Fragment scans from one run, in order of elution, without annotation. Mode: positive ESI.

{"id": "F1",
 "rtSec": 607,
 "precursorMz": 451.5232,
 "m_z": [448.8738, 414.2700, 413.2675, 408.8688, 301.1357, 204.1007, 189.0580, 189.0115, 149.0219],
 "I": [3, 19, 100, 4, 4, 4, 4, 5, 3]}

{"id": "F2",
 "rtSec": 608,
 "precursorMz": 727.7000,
 "m_z": [711.5488, 685.4809, 525.8346, 523.8699, 469.9279, 415.2714, 335.2495, 334.2411, 295.1907, 271.1255],
 "I": [79, 98, 78, 79, 97, 78, 79, 76, 100, 72]}

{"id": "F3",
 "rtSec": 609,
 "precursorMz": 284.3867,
 "m_z": [278.0927, 215.0575, 208.1774, 196.9805, 189.1948, 189.1638, 151.1169, 133.0976, 109.0991, 109.0674],
 "I": [34, 32, 32, 33, 34, 100, 43, 47, 32, 34]}

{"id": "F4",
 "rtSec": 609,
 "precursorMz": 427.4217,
 "m_z": [425.4962, 425.2656, 425.2188, 388.2891, 294.9481, 226.9517, 226.9238, 186.8865, 158.9691, 98.9814],
 "I": [23, 100, 28, 49, 30, 90, 28, 29, 24, 23]}

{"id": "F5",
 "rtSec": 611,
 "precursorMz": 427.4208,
 "m_z": [425.3267, 425.2572, 424.4883, 321.1559, 315.1563, 301.1508, 244.9563, 226.9502, 158.9674, 149.0439],
 "I": [41, 28, 32, 23, 33, 24, 24, 100, 25, 27]}

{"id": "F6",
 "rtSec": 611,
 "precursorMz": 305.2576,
 "m_z": [303.1956, 303.1057, 285.1349, 267.1693, 250.1311, 245.2273, 216.8735, 115.0675, 109.0992, 97.0666],
 "I": [67, 73, 73, 60, 93, 100, 69, 62, 55, 59]}

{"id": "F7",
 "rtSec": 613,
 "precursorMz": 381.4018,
 "m_z": [318.2314, 300.9691, 276.2741, 243.9452, 226.9523, 225.2245, 215.0547, 187.1532, 155.0920, 107.9579],
 "I": [93, 100, 89, 98, 89, 94, 83, 83, 94, 89]}

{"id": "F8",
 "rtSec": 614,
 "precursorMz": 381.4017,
 "m_z": [379.2033, 324.3266, 315.1049, 312.8977, 293.1093, 278.1659, 243.8489, 226.9467, 174.9413, 93.0721],
 "I": [34, 45, 39, 44, 34, 38, 35, 100, 42, 34]}

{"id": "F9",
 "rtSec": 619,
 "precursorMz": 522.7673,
 "m_z": [518.7224, 489.3271, 442.2908, 321.8575, 320.8655, 271.3122, 163.1126, 133.0884, 125.0574, 115.0695],
 "I": [43, 47, 51, 47, 100, 61, 45, 45, 74, 45]}

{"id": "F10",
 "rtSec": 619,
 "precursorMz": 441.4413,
 "m_z": [439.2810, 439.2414, 363.3428, 332.1814, 320.1970, 315.1469, 266.1292, 265.3216, 158.9665, 147.1163],
 "I": [100, 26, 22, 26, 25, 23, 33, 24, 29, 22]}

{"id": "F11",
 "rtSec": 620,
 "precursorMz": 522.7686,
 "m_z": [519.5928, 503.3109, 485.3606, 485.2860, 441.2951, 388.8463, 339.1332, 270.3134, 194.0978, 177.1116],
 "I": [46, 54, 44, 47, 61, 63, 45, 100, 49, 44]}

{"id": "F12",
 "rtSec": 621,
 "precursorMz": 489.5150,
 "m_z": [487.3344, 414.2656, 413.9822, 355.7817, 350.9007, 275.1669, 226.9506, 213.0312, 200.9489, 175.0435],
 "I": [100, 29, 32, 28, 29, 26, 27, 27, 25, 38]}

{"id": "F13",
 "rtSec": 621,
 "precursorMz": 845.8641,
 "m_z": [843.5209, 442.3055, 441.2964, 439.2852, 428.2873, 427.2811, 307.2632, 306.8936, 292.1796, 226.9463],
 "I": [18, 61, 100, 16, 43, 65, 10, 14, 10, 18]}

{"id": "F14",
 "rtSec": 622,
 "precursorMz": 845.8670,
 "m_z": [843.5251, 617.5082, 442.2966, 441.2950, 439.2845, 430.9206, 428.2843, 427.2805, 362.9231, 158.9642],
 "I": [15, 12, 28, 89, 21, 13, 24, 100, 11, 16]}

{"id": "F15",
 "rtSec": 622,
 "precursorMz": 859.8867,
 "m_z": [857.6824, 585.9058, 583.2490, 455.3208, 455.2784, 442.3011, 441.2962, 439.2773, 352.8911, 283.1145],
 "I": [14, 9, 9, 11, 9, 43, 100, 18, 10, 9]}

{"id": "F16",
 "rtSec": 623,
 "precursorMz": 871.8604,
 "m_z": [594.2747, 593.2751, 592.2690, 534.2554, 533.2511, 480.5429, 457.2812, 456.2971, 430.9095, 226.9503],
 "I": [34, 100, 43, 20, 32, 8, 9, 9, 7, 14]}

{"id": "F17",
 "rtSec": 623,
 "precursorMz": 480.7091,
 "m_z": [442.3004, 441.2962, 439.2840, 432.3008, 342.0466, 315.1765, 307.1635, 284.3301, 242.2856, 109.0992],
 "I": [26, 100, 29, 9, 7, 7, 8, 7, 14, 7]}

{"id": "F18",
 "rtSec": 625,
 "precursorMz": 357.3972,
 "m_z": [355.2544, 355.2148, 342.2069, 318.2309, 314.1938, 313.0943, 269.0816, 267.1789, 207.1741, 143.1071],
 "I": [100, 55, 53, 72, 58, 64, 84, 72, 68, 59]}

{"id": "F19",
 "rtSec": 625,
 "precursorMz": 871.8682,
 "m_z": [869.5884, 595.2847, 594.2806, 593.2745, 592.2639, 535.2585, 534.2576, 533.2513, 430.9139, 226.9485],
 "I": [9, 12, 31, 100, 42, 9, 13, 52, 12, 9]}

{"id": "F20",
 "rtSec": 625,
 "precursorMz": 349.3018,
 "m_z": [349.3032, 347.2539, 347.2081, 347.1604, 346.3122, 279.1620, 276.2342, 226.9510, 163.0650],
 "I": [100, 46, 69, 56, 62, 92, 59, 57, 61]}

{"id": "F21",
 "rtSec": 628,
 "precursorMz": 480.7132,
 "m_z": [443.2979, 442.3017, 441.2974, 439.2790, 263.1581, 226.9602],
 "I": [10, 33, 100, 7, 3, 3]}

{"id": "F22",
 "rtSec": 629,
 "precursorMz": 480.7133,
 "m_z": [478.2404, 443.3043, 442.2997, 441.3798, 441.2980, 440.2829, 439.2813],
 "I": [4, 6, 41, 4, 100, 4, 4]}

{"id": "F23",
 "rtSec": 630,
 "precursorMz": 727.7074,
 "m_z": [725.4556, 661.9230, 502.1869, 447.1964, 442.3031, 441.2960, 400.2956, 311.3470, 308.2305, 307.2245],
 "I": [7, 7, 7, 7, 15, 49, 6, 7, 38, 100]}

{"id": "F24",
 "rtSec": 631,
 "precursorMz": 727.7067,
 "m_z": [592.8133, 442.3082, 441.2976, 345.2029, 311.8884, 309.2317, 308.2297, 307.2243, 297.1787, 193.1185],
 "I": [8, 13, 45, 7, 8, 11, 21, 100, 7, 8]}

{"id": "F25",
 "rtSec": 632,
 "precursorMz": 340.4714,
 "m_z": [327.1997, 326.1689, 321.3165, 301.0902, 251.1617, 219.1186, 203.0691, 191.0916, 138.1453, 135.0041],
 "I": [100, 36, 59, 40, 41, 49, 37, 39, 39, 38]}

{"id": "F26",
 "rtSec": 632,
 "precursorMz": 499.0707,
 "m_z": [497.3128, 496.3297, 466.3112, 463.2713, 441.2950, 368.4203, 362.9237, 294.9348, 226.9504, 158.9643],
 "I": [15, 13, 11, 16, 19, 11, 18, 21, 100, 25]}

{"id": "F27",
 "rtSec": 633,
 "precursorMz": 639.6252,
 "m_z": [637.3912, 596.4051, 505.8733, 442.2961, 426.2744, 347.2245, 218.0831, 214.1168, 169.1247, 159.9701],
 "I": [100, 79, 78, 95, 70, 68, 75, 71, 71, 71]}

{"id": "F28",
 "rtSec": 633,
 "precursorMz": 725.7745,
 "m_z": [723.5061, 722.5259, 704.1295, 442.3037, 441.2984, 308.9052, 308.2250, 307.2234, 184.8938, 133.1032],
 "I": [10, 8, 6, 12, 38, 6, 21, 100, 6, 7]}

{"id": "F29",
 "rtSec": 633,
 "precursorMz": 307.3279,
 "m_z": [305.1569, 282.1020, 265.8716, 261.2184, 241.0605, 238.9089, 149.0235, 143.0333, 128.9554, 79.0818],
 "I": [100, 4, 4, 7, 4, 5, 4, 4, 5, 4]}

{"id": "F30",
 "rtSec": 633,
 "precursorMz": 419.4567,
 "m_z": [349.1833, 294.1898, 293.1697, 276.1682, 275.1641, 216.9267, 168.0445, 149.0223, 128.1478, 127.1467],
 "I": [10, 8, 28, 7, 14, 6, 6, 100, 10, 29]}

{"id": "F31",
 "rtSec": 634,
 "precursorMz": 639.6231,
 "m_z": [637.4519, 637.3929, 637.3476, 615.0763, 581.3201, 538.4922, 486.9651, 365.1120, 283.2588, 196.0074],
 "I": [100, 82, 61, 60, 61, 64, 61, 60, 71, 60]}

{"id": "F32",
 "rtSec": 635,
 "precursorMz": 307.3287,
 "m_z": [305.2494, 305.1562, 305.0244, 277.8171, 274.9458, 189.1623, 179.1375, 163.1182, 149.1269, 149.0176],
 "I": [5, 100, 6, 5, 6, 6, 5, 7, 4, 5]}

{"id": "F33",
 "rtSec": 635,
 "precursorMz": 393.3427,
 "m_z": [391.2776, 391.1595, 390.3374, 369.1683, 353.1700, 349.2992, 303.1611, 291.1634, 226.9539, 149.0224],
 "I": [90, 68, 72, 67, 84, 79, 100, 68, 67, 67]}

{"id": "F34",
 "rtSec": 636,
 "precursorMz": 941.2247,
 "m_z": [524.4191, 523.5982, 523.4092, 522.5960, 521.3183, 519.2146, 442.3326, 441.3015, 253.0465, 226.9510],
 "I": [13, 50, 10, 100, 9, 8, 8, 33, 26, 21]}

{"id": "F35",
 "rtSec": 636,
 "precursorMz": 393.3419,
 "m_z": [391.7348, 391.3253, 391.2208, 327.0985, 311.9267, 257.0897, 256.2035, 187.1483, 161.1322, 149.0242],
 "I": [51, 60, 60, 56, 55, 64, 77, 53, 56, 100]}

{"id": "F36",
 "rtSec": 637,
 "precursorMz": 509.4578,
 "m_z": [507.8003, 507.3289, 471.8223, 443.2992, 442.3006, 441.2969, 395.2397, 317.6706, 306.8903, 226.9442],
 "I": [7, 20, 4, 8, 61, 100, 4, 4, 4, 5]}

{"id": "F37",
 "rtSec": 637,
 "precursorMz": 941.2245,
 "m_z": [634.8889, 527.3445, 525.4409, 525.3889, 524.5994, 523.6019, 522.5964, 441.2977, 253.0453, 226.9483],
 "I": [15, 14, 17, 15, 23, 67, 100, 21, 34, 33]}

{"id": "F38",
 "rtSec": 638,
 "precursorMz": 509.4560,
 "m_z": [507.8038, 507.3261, 443.3032, 442.2985, 441.2960, 309.6680, 305.2093, 287.2861, 225.0937, 107.9650],
 "I": [8, 20, 7, 42, 100, 5, 5, 5, 5, 5]}

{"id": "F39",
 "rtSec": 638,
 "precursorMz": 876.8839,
 "m_z": [874.5563, 595.2808, 593.2734, 534.2618, 458.2737, 457.2705, 456.3181, 455.3099, 441.2998, 226.9518],
 "I": [12, 16, 18, 16, 44, 100, 14, 12, 27, 12]}

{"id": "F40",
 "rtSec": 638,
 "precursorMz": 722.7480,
 "m_z": [511.8229, 447.9208, 442.3040, 441.2972, 432.2725, 315.1508, 308.2270, 307.2243, 306.1869, 305.1676],
 "I": [9, 10, 21, 47, 9, 10, 15, 100, 9, 20]}

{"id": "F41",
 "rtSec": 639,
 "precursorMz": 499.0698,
 "m_z": [497.3608, 497.3103, 441.2976, 430.9103, 362.9247, 263.1659, 249.1410, 226.9512, 203.1053, 158.9619],
 "I": [9, 9, 15, 10, 17, 14, 12, 100, 10, 23]}

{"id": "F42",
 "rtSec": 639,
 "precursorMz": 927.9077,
 "m_z": [924.0306, 510.5535, 509.2853, 505.3224, 443.3057, 442.3010, 441.2968, 275.1612, 243.1319, 226.9509],
 "I": [8, 12, 14, 9, 9, 16, 100, 9, 8, 10]}

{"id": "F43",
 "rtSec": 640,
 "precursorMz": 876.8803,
 "m_z": [872.5812, 594.2806, 593.2679, 459.2708, 458.2728, 457.2718, 456.3149, 455.3119, 455.2770, 441.2938],
 "I": [11, 11, 14, 17, 44, 100, 13, 17, 17, 30]}

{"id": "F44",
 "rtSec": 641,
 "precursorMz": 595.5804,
 "m_z": [538.3149, 525.2873, 481.0734, 419.3105, 299.2731, 259.9242, 259.1260, 159.9926, 127.0555, 107.9649],
 "I": [75, 70, 77, 72, 74, 70, 70, 100, 91, 68]}

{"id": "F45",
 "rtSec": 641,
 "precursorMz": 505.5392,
 "m_z": [503.3607, 503.2857, 441.2964, 438.2500, 437.2343, 359.2090, 303.1338, 275.1611, 247.1671, 133.0709],
 "I": [8, 12, 100, 8, 17, 8, 7, 17, 12, 7]}

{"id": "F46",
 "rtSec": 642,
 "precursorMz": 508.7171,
 "m_z": [444.3113, 442.2995, 441.2973, 417.2397, 371.1556, 315.1548, 284.2983, 256.2679, 243.1167, 206.0534],
 "I": [9, 19, 100, 6, 10, 6, 8, 5, 7, 5]}

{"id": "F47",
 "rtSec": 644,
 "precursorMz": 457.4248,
 "m_z": [455.3122, 455.2705, 454.7805, 377.3185, 327.1966, 259.0722, 189.1275, 184.8922, 175.0105, 166.0827],
 "I": [100, 9, 6, 7, 7, 6, 6, 6, 6, 6]}

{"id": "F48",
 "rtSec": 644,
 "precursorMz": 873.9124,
 "m_z": [871.5751, 593.2766, 592.2718, 457.2713, 456.3151, 455.3126, 453.2977, 442.3012, 441.2978, 226.9532],
 "I": [23, 28, 20, 42, 27, 100, 14, 34, 98, 15]}

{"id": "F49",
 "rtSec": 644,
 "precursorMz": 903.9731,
 "m_z": [839.5110, 770.8513, 634.8793, 485.3586, 481.5547, 480.5495, 442.2993, 441.2969, 430.9034, 226.9516],
 "I": [7, 10, 7, 10, 7, 7, 38, 100, 9, 16]}

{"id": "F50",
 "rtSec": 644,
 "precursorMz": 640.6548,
 "m_z": [608.8910, 576.3864, 570.3831, 441.2979, 344.2208, 311.2919, 226.9530, 181.9563, 137.0508, 58.9140],
 "I": [41, 34, 60, 36, 35, 33, 100, 35, 36, 35]}

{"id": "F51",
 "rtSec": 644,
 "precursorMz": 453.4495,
 "m_z": [451.3116, 413.2657, 412.3328, 315.1557, 259.0498, 175.0161, 173.0811, 171.0062, 139.1084, 133.0827],
 "I": [67, 63, 84, 100, 60, 83, 91, 69, 60, 59]}

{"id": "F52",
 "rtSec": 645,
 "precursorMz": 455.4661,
 "m_z": [453.3463, 453.2975, 453.2097, 413.2604, 404.0472, 315.1581, 289.0970, 187.0562, 172.1111, 123.1147],
 "I": [19, 100, 34, 43, 16, 23, 17, 17, 15, 15]}

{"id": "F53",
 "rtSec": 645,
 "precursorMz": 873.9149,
 "m_z": [871.5746, 593.2731, 533.2528, 457.2686, 456.3161, 455.3117, 454.3008, 442.2997, 441.2958, 226.9508],
 "I": [32, 22, 8, 28, 19, 92, 8, 26, 100, 11]}

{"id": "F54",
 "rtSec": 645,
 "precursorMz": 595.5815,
 "m_z": [510.2825, 441.3001, 392.1059, 309.2588, 308.8880, 308.2612, 307.2560, 306.8212, 240.9067, 185.8932],
 "I": [25, 54, 25, 32, 28, 61, 100, 26, 26, 26]}

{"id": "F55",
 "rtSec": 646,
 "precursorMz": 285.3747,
 "m_z": [275.2561, 257.3047, 257.2460, 241.2373, 207.1777, 201.1832, 189.1654, 153.1348, 144.1806, 133.0849],
 "I": [29, 9, 100, 13, 11, 20, 17, 7, 7, 9]}

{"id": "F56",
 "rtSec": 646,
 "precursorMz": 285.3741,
 "m_z": [275.2558, 258.2486, 257.2464, 207.1874, 189.1600, 167.1382, 135.1149, 125.1342, 111.1138, 103.0752],
 "I": [18, 25, 100, 7, 9, 8, 9, 7, 7, 9]}

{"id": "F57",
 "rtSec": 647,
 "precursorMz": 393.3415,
 "m_z": [391.3616, 391.3148, 391.2463, 391.1911, 361.2528, 329.2440, 264.9208, 226.9497, 189.1821, 96.0899],
 "I": [65, 66, 87, 100, 65, 61, 49, 51, 82, 55]}

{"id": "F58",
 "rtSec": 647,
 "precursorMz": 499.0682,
 "m_z": [497.2400, 496.3320, 456.3138, 455.3124, 411.2705, 365.1434, 362.9221, 226.9504, 224.2469, 158.9686],
 "I": [15, 10, 63, 100, 9, 9, 12, 50, 8, 19]}

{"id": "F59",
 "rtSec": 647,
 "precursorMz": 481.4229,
 "m_z": [443.3029, 442.2982, 441.2971],
 "I": [5, 22, 100]}

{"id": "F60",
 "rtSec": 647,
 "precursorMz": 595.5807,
 "m_z": [592.5051, 592.3616, 587.1749, 530.5215, 523.2822, 441.2887, 362.9225, 308.2613, 307.2650, 235.1233],
 "I": [42, 77, 45, 49, 43, 56, 45, 100, 81, 44]}

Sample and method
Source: Cyanobacteria
MS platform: maXis
Preparation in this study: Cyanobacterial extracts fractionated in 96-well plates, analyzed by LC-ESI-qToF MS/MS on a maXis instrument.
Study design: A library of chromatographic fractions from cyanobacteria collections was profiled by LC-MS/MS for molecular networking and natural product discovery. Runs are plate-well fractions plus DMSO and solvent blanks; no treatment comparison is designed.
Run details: method: LC-ESI-qToF MS/MS, maXis
Data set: Cyanobacteria
